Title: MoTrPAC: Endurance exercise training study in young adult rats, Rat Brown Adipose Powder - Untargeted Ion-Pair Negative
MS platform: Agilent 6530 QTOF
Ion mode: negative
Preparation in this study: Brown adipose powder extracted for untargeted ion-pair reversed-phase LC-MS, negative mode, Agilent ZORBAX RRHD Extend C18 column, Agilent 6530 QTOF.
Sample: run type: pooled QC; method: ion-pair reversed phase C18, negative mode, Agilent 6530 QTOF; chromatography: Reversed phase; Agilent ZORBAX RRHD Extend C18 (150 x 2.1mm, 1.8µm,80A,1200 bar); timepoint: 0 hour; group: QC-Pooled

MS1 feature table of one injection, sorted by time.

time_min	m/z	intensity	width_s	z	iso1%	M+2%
9.17	625.161	2.7e3	5	-	-	-
9.17	272.994	2.6e3	5	-	-	-
9.17	201.997	2.5e3	5	-	-	-
9.17	397.038	2.3e3	3	-	-	-
9.17	342.006	2.1e3	4	-	-	-
9.18	391.048	5.0e3	5	1	17	-
9.18	376.043	3.3e3	3	-	-	-
9.18	435.055	2.8e3	12	-	-	-
9.18	525.035	2.5e3	4	-	-	-
9.18	214.988	2.5e3	5	-	-	-
9.20	194.050	6.0e3	6	-	-	-
9.20	338.066	4.9e3	6	-	-	-
9.20	798.116	3.4e3	4	-	-	-
9.20	587.078	2.6e3	4	-	-	-
9.20	218.968	2.2e3	4	-	-	-
9.22	1033.215	5.4e3	8	1	49	-
9.22	776.133	4.6e3	5	-	-	-
9.22	987.169	4.5e3	5	1	45	-
9.22	350.038	4.2e3	4	-	-	-
9.22	232.011	4.0e3	8	-	-	-
9.22	1009.152	3.5e3	4	-	-	-
9.22	565.097	3.0e3	4	-	-	-
9.22	506.042	2.6e3	8	-	-	-
9.22	1198.205	2.5e3	5	-	-	-
9.22	516.114	2.2e3	5	-	-	-
9.23	960.148	4.8e3	5	-	-	-
9.23	670.049	4.8e3	7	1	27	-
9.23	1114.104	3.3e3	7	-	-	-
9.23	1192.663	3.2e3	5	2	87	-
9.23	198.918	3.0e3	7	-	-	-
9.25	629.135	1.2e4	6	1	23	8
9.25	1065.164	1.1e4	4	1	31	-
9.25	959.645	1.1e4	4	-	-	-
9.25	1054.676	1.0e4	5	1	16	-
9.25	176.936	1.0e4	6	-	-	-
9.25	1170.682	8.3e3	5	2	89	-
9.25	949.157	8.1e3	4	1	17	-
9.25	1160.194	7.9e3	4	1	24	12
9.25	403.054	7.6e3	5	-	-	-
9.25	557.092	7.3e3	10	-	-	-
9.25	1036.163	7.0e3	6	1	29	11
9.25	1092.120	6.7e3	6	1	37	19
9.25	881.085	6.0e3	7	1	34	-
9.25	1065.664	6.0e3	5	-	-	-
9.25	523.013	5.2e3	7	-	-	-
9.25	1181.673	4.7e3	5	-	-	-
9.25	923.103	4.3e3	5	-	-	-
9.25	970.635	4.3e3	5	1	38	-
9.25	309.954	4.3e3	8	-	-	-
9.25	854.128	4.0e3	5	2	65	-
9.25	1076.660	4.0e3	4	-	-	-
9.25	519.041	3.3e3	6	-	-	-
9.25	1182.176	3.0e3	4	-	-	-
9.25	1058.149	2.8e3	4	1	39	-
9.25	1087.146	2.6e3	5	2	66	-
9.25	981.628	2.4e3	4	-	-	-
9.25	536.069	2.3e3	5	-	-	-
9.25	730.080	2.2e3	6	-	-	-
9.26	192.018	9.6e3	6	-	-	-
9.26	311.978	7.1e3	7	-	-	-
9.26	120.981	3.8e3	6	-	-	-
9.26	903.067	3.4e3	7	-	-	-
9.26	718.149	3.3e3	6	-	-	-
9.26	979.162	3.0e3	7	1	44	25
9.26	459.014	2.6e3	6	-	-	-
9.26	417.076	2.2e3	7	-	-	-
9.28	676.064	8.6e3	9	1	24	-
9.28	163.937	6.2e3	10	-	-	-
9.28	1120.118	5.0e3	7	1	37	-
9.28	768.126	4.4e3	9	1	45	28
9.28	181.947	3.1e3	9	-	-	-
9.28	909.083	3.0e3	8	1	55	-
9.30	1057.190	5.6e3	5	-	-	-
9.30	295.006	4.8e3	10	-	-	-
9.30	528.024	4.3e3	10	-	-	-
9.30	607.058	4.2e3	4	-	-	-
9.30	371.077	2.5e3	4	-	-	-
9.31	646.030	1.1e4	5	1	17	-
9.31	824.176	1.1e4	6	-	-	-
9.31	396.021	9.3e3	6	-	-	-
9.31	846.156	8.6e3	5	1	35	-
9.31	1035.211	7.9e3	6	-	-	-
9.31	189.031	4.8e3	4	-	-	-
9.31	668.011	4.0e3	5	-	-	-
9.31	1140.179	3.9e3	5	1	48	-
9.31	857.064	3.9e3	8	1	26	50
9.31	145.041	3.1e3	4	-	-	-
9.31	1079.169	3.0e3	8	-	-	-
9.31	879.050	2.9e3	4	-	-	-
9.31	902.185	2.6e3	8	1	64	-
9.31	381.009	2.4e3	5	-	-	-
9.31	668.111	2.4e3	7	-	-	-
9.31	818.090	2.2e3	4	-	-	-
9.33	698.116	8.9e3	5	1	21	-
9.33	385.093	5.9e3	5	-	-	-
9.33	635.119	4.7e3	5	-	-	-
9.33	420.021	4.0e3	6	-	-	-
9.33	456.977	2.9e3	5	-	-	-
9.33	322.045	2.7e3	8	-	-	-
9.33	1049.134	2.2e3	5	1	81	-
9.35	815.105	7.2e3	5	1	35	-
9.35	458.102	6.1e3	6	1	29	-
9.35	626.053	4.7e3	5	1	19	-
9.35	837.088	4.5e3	4	-	-	-
9.35	497.023	3.2e3	5	-	-	-
9.35	403.050	2.7e3	5	-	-	-
9.35	951.131	2.6e3	5	-	-	-
9.35	904.123	2.4e3	7	-	-	-
9.36	622.070	6.8e3	6	1	26	-
9.36	911.133	3.3e3	7	-	-	-
9.36	745.108	2.8e3	14	-	-	-
9.36	798.065	2.7e3	4	-	-	-
9.36	665.100	2.3e3	6	-	-	-
9.36	672.008	2.2e3	4	-	-	-
9.38	133.015	9.2e3	6	-	-	-
9.38	587.030	7.6e3	6	1	20	-
9.38	809.102	4.9e3	6	1	37	20
9.38	423.039	3.6e3	6	1	31	-
9.38	767.143	2.4e3	6	1	40	-
9.40	839.094	1.1e4	6	1	31	-
9.40	1194.112	7.1e3	5	1	41	-
9.40	289.018	6.6e3	5	-	-	-
9.40	861.078	3.8e3	6	-	-	-
9.40	706.001	3.5e3	7	-	-	-
9.40	869.119	2.6e3	7	1	51	-
9.40	217.993	2.3e3	8	-	-	-
9.41	713.035	1.1e4	7	1	25	-
9.41	691.052	6.5e3	7	-	-	-
9.41	707.016	5.1e3	6	1	22	-
9.41	720.117	4.2e3	9	1	33	-
9.41	785.103	2.9e3	6	-	-	-
9.41	704.044	2.9e3	6	-	-	-
9.41	798.014	2.9e3	7	1	27	-
9.41	953.138	2.7e3	10	-	-	-
9.41	644.032	2.6e3	7	-	-	-
9.41	842.172	2.2e3	10	-	-	-
9.43	744.108	7.0e3	11	-	-	-
9.43	710.059	2.5e3	6	1	33	-
9.45	769.143	5.1e3	6	1	44	25
9.45	853.089	3.4e3	4	1	59	29
9.45	748.120	2.7e3	6	1	32	32
9.45	923.116	2.5e3	4	-	-	-
9.45	681.074	2.5e3	5	-	-	-
9.46	1015.097	8.8e3	5	1	31	18
9.46	782.144	7.3e3	8	1	34	12
9.46	224.024	7.1e3	5	-	-	-
9.46	706.090	7.0e3	6	1	54	15
9.46	752.074	5.6e3	6	1	33	14
9.46	316.035	5.3e3	6	-	-	-
9.46	692.078	4.4e3	5	-	-	-
9.46	535.038	3.6e3	6	-	-	-
9.46	421.024	3.5e3	6	-	-	-
9.46	728.073	3.4e3	7	1	69	-
9.46	1037.081	3.0e3	5	-	-	-
9.46	614.131	2.3e3	5	-	-	-
9.46	246.007	2.2e3	5	-	-	-
9.48	408.015	1.0e4	5	-	-	-
9.48	503.058	6.5e3	6	-	-	-
9.48	548.086	5.4e3	7	1	24	-
9.48	174.041	5.0e3	5	-	-	-
9.48	773.075	3.4e3	5	-	-	-
9.48	843.105	3.2e3	8	1	38	-
9.48	393.038	2.9e3	6	-	-	-
9.48	124.008	2.8e3	7	-	-	-
9.48	453.074	2.4e3	7	-	-	-
9.48	523.117	2.2e3	7	-	-	-
9.50	736.100	4.9e3	5	-	-	-
9.50	333.007	2.6e3	5	-	-	-
9.50	528.080	2.2e3	9	-	-	-
9.51	645.097	2.3e3	7	1	37	-
9.53	668.112	1.0e4	6	1	29	-
9.53	254.991	6.2e3	5	-	-	-
9.53	370.039	6.2e3	6	-	-	-
9.53	324.051	4.3e3	5	-	-	-
9.53	698.123	4.0e3	6	-	-	-
9.55	388.063	7.2e3	5	-	-	-
9.55	957.163	3.7e3	5	1	46	-
9.55	686.122	2.7e3	8	1	62	-
9.56	146.966	1.0e4	15	-	-	-
9.56	746.087	8.2e3	6	1	44	16
9.56	275.001	3.9e3	5	-	-	-
9.56	504.997	3.7e3	6	-	-	-
9.56	331.030	2.9e3	10	-	-	-
9.56	673.055	2.8e3	6	-	-	-
9.56	693.106	2.7e3	5	-	-	-
9.58	467.091	1.1e4	6	-	-	-
9.58	468.094	7.9e3	6	1	37	20
9.58	600.086	7.7e3	6	1	38	-
9.58	822.136	2.5e3	5	-	-	-
9.60	728.133	6.5e3	8	1	36	-
9.60	286.034	3.6e3	6	-	-	-
9.60	283.025	3.4e3	5	-	-	-
9.60	217.003	3.4e3	18	-	-	-
9.60	750.114	2.4e3	7	-	-	-
9.61	666.141	7.7e3	6	1	35	-
9.61	402.011	6.9e3	5	-	-	-
9.61	632.102	3.9e3	7	-	-	-
9.61	766.059	3.3e3	5	-	-	-
9.61	124.984	3.1e3	20	-	-	-
9.61	326.193	2.9e3	20	-	-	-
9.61	306.075	2.5e3	6	-	-	-
9.61	514.032	2.3e3	4	-	-	-
9.63	396.054	1.1e4	6	1	21	17
9.63	453.004	9.4e3	6	1	20	-
9.63	1051.947	7.3e3	3	-	-	-
9.63	536.210	3.1e3	5	-	-	-
9.63	749.189	3.0e3	6	-	-	-
9.63	405.151	2.7e3	5	-	-	-
9.63	314.019	2.2e3	6	-	-	-
9.65	324.979	8.0e3	6	-	-	-
9.65	889.079	6.7e3	5	1	27	-
9.65	862.068	6.7e3	4	1	37	17
9.65	432.147	5.9e3	5	-	-	-
9.65	870.126	4.1e3	4	1	37	35
9.65	897.163	3.3e3	12	1	45	-
9.65	884.051	3.2e3	4	-	-	-
9.65	606.999	2.5e3	4	-	-	-
9.65	352.011	2.3e3	7	-	-	-
9.65	253.014	2.3e3	5	-	-	-
9.66	643.041	9.5e3	6	1	24	-
9.66	580.047	6.5e3	6	1	24	-
9.66	682.128	5.6e3	11	1	32	-
9.66	1144.145	4.3e3	4	-	-	-
9.66	382.100	4.3e3	6	-	-	-
9.66	911.063	4.1e3	4	-	-	-
9.66	814.185	3.6e3	7	1	40	-
9.66	574.059	3.4e3	12	-	-	-
9.66	1166.126	2.6e3	4	-	-	-
9.66	692.038	2.4e3	6	-	-	-
9.66	1022.094	2.2e3	5	-	-	-
9.66	815.097	2.2e3	12	-	-	-
9.68	687.051	4.1e3	8	-	-	-
9.68	590.091	4.0e3	7	1	30	-
9.68	670.054	2.6e3	6	-	-	-
9.68	1009.145	2.4e3	4	-	-	-
9.68	815.106	2.3e3	19	-	-	-
9.70	526.994	7.8e3	6	-	-	-
9.70	1001.091	4.7e3	4	1	40	-
9.70	1028.097	4.5e3	4	1	29	-
9.70	720.106	4.2e3	6	1	36	-
9.70	1139.127	3.4e3	5	1	46	-
9.70	746.021	2.7e3	4	-	-	-
9.70	1161.111	2.6e3	6	-	-	-
9.70	1050.083	2.2e3	6	-	-	-
9.70	315.032	2.1e3	5	-	-	-
9.71	885.041	8.2e3	4	1	27	-
9.71	322.001	5.7e3	5	-	-	-
9.71	463.999	4.8e3	5	-	-	-
9.71	902.105	4.2e3	5	1	35	21
9.71	908.124	4.1e3	6	1	39	-
9.71	907.025	3.5e3	7	-	-	-
9.71	700.079	3.2e3	4	1	33	-
9.71	1121.118	2.5e3	5	1	40	-
9.71	1108.093	2.1e3	4	-	-	-
9.73	846.019	6.4e3	4	-	-	-
9.73	487.973	5.7e3	4	-	-	-
9.73	166.975	4.9e3	5	-	-	-
9.73	424.977	3.1e3	5	-	-	-
9.73	868.000	2.9e3	4	-	-	-
9.73	380.023	2.2e3	5	-	-	-
9.75	184.987	1.0e4	5	-	-	-
9.75	659.112	7.4e3	9	1	25	12
9.75	588.077	6.1e3	7	1	34	-
9.75	411.996	6.0e3	5	-	-	-
9.75	660.999	5.2e3	4	1	18	-
9.75	306.051	4.0e3	5	-	-	-
9.75	628.010	3.0e3	4	-	-	-
9.75	627.087	2.5e3	7	-	-	-
9.75	588.988	2.4e3	4	-	-	-
9.76	599.995	1.1e4	4	-	-	-
9.76	587.171	1.1e4	4	1	24	-
9.76	470.003	6.8e3	5	-	-	-
9.76	633.956	4.5e3	4	-	-	-
9.76	621.978	4.5e3	4	-	-	-
9.76	535.990	4.5e3	5	-	-	-
9.76	111.949	4.3e3	5	-	-	-
9.76	370.982	4.3e3	4	-	-	-
9.76	473.032	3.9e3	6	-	-	-
9.76	161.915	3.1e3	5	-	-	-
9.76	295.919	3.0e3	4	-	-	-
9.76	479.052	2.9e3	6	-	-	-
9.76	217.976	2.9e3	4	-	-	-
9.76	543.057	2.7e3	4	-	-	-
9.76	503.050	2.2e3	4	-	-	-
9.76	557.970	2.1e3	4	-	-	-
9.78	79.959	7.5e3	5	-	-	-
9.78	197.993	7.4e3	5	-	-	-
9.78	961.050	4.5e3	3	-	-	-
9.78	59.015	4.3e3	21	-	-	-
9.78	764.051	4.0e3	4	1	29	-
9.78	928.063	3.7e3	3	-	-	-
9.78	351.976	3.5e3	3	-	-	-
9.78	1136.064	3.2e3	5	-	-	-
9.78	827.047	3.1e3	4	1	29	-
9.78	808.139	3.0e3	6	-	-	-
9.80	1037.034	9.8e3	4	-	-	-
9.80	315.943	8.4e3	5	-	-	-
9.80	293.961	7.8e3	5	-	-	-
9.80	1156.983	4.8e3	4	-	-	-
9.80	1059.015	4.7e3	5	-	-	-
9.80	369.277	3.0e3	10	-	-	-
9.80	758.965	2.2e3	4	-	-	-
9.80	500.964	2.2e3	5	-	-	-
9.81	539.985	4.5e3	6	-	-	-
9.81	435.892	3.1e3	4	-	-	-
9.81	88.989	2.5e3	11	-	-	-
9.83	959.985	8.8e3	6	1	35	23
9.83	1057.953	8.3e3	4	-	-	-
9.83	216.910	6.5e3	5	-	-	-
9.83	336.860	5.3e3	5	-	-	-
9.83	1017.964	3.7e3	4	-	-	-
9.83	444.023	2.7e3	13	-	-	-
9.83	434.827	2.3e3	4	-	-	-
9.83	1177.902	2.3e3	4	-	-	-
9.83	670.049	2.1e3	5	-	-	-
9.85	341.049	4.5e3	5	-	-	-
9.85	696.140	2.2e3	8	-	-	-
9.85	456.809	2.1e3	5	-	-	-
9.86	709.113	2.8e3	7	-	-	-
9.86	556.907	2.5e3	4	-	-	-
9.88	436.957	7.5e3	4	-	-	-
9.88	194.929	7.3e3	9	-	-	-
9.88	664.118	6.9e3	6	-	-	-
9.88	461.048	5.1e3	6	-	-	-
9.88	458.938	3.8e3	3	-	-	-
9.88	643.941	2.9e3	4	-	-	-
9.88	1082.064	2.4e3	7	-	-	-
9.88	424.127	2.2e3	4	-	-	-
9.90	545.973	1.1e4	5	-	-	-
9.90	885.969	6.6e3	4	-	-	-
9.90	678.985	6.2e3	5	-	-	-
9.90	345.010	5.5e3	6	-	-	-
9.90	360.971	4.9e3	7	-	-	-
9.90	1127.997	4.7e3	4	1	39	-
9.90	1169.097	3.1e3	4	1	50	-
9.90	700.966	3.0e3	3	-	-	-
9.90	567.953	2.2e3	4	-	-	-
9.91	973.001	1.0e4	4	1	25	15
9.91	772.039	8.7e3	5	-	-	-
9.91	700.034	6.7e3	5	1	27	-
9.91	951.018	6.5e3	4	1	27	-
9.91	535.055	4.5e3	6	-	-	-
9.91	540.054	3.7e3	9	-	-	-
9.91	1105.126	3.7e3	5	1	65	17
9.91	809.983	3.5e3	6	-	-	-
9.91	994.984	2.8e3	6	1	34	-
9.91	787.114	2.7e3	5	1	59	-
9.91	736.009	2.4e3	6	-	-	-
9.91	967.082	2.4e3	4	-	-	-
9.91	1106.016	2.3e3	4	-	-	-
9.91	637.059	2.2e3	7	-	-	-
9.93	777.083	6.3e3	5	1	26	-
9.93	905.963	4.9e3	6	1	34	37
9.93	538.001	4.5e3	7	1	43	-
9.93	1021.091	3.9e3	7	1	39	-
9.93	526.967	3.3e3	8	-	-	-
9.93	890.053	3.3e3	6	-	-	-
9.93	717.026	3.2e3	4	-	-	-
9.93	525.948	3.2e3	8	-	-	-
9.93	440.041	3.1e3	7	-	-	-
9.93	612.014	3.1e3	8	-	-	-
9.95	886.098	8.3e3	6	1	34	-
9.95	891.003	6.1e3	7	1	33	-
9.95	796.030	3.6e3	6	1	25	-
9.95	773.083	3.3e3	7	-	-	-
9.95	468.034	3.1e3	8	-	-	-
9.96	532.982	8.5e3	8	1	17	-
9.96	901.816	6.9e3	7	1	27	-
9.96	689.011	4.4e3	4	1	14	17
9.96	522.064	4.1e3	6	-	-	-
9.96	918.998	3.6e3	7	1	24	-
9.96	980.933	3.5e3	5	1	28	-
9.96	261.980	2.9e3	4	-	-	-
9.96	859.077	2.8e3	7	1	38	-
9.96	978.930	2.7e3	6	1	67	-
9.96	369.000	2.5e3	6	-	-	-
9.96	553.903	2.4e3	8	-	-	-
9.96	710.993	2.3e3	4	-	-	-
9.98	814.077	1.2e4	6	1	30	16
9.98	802.016	4.9e3	5	-	-	-
9.98	530.007	4.3e3	8	1	22	-
9.98	791.098	2.9e3	4	-	-	-
9.98	983.172	2.5e3	8	1	51	-
9.98	923.797	2.3e3	6	-	-	-
9.98	977.931	2.3e3	6	-	-	-
10.00	813.074	1.1e4	6	-	-	-
10.00	665.069	7.4e3	7	1	24	-
10.00	673.969	2.6e3	8	-	-	-
10.00	474.786	2.6e3	14	-	-	-
10.01	640.031	1.1e4	6	1	22	-
10.01	459.121	5.9e3	6	1	17	9
10.01	405.072	4.5e3	6	-	-	-
10.01	662.016	4.4e3	6	-	-	-
10.01	470.103	3.5e3	11	-	-	-
10.01	374.988	2.2e3	5	-	-	-
10.03	405.029	8.9e3	5	1	17	-
10.03	275.998	5.6e3	6	-	-	-
10.03	435.959	3.6e3	7	-	-	-
10.03	213.002	3.4e3	5	-	-	-
10.03	197.040	3.3e3	5	-	-	-
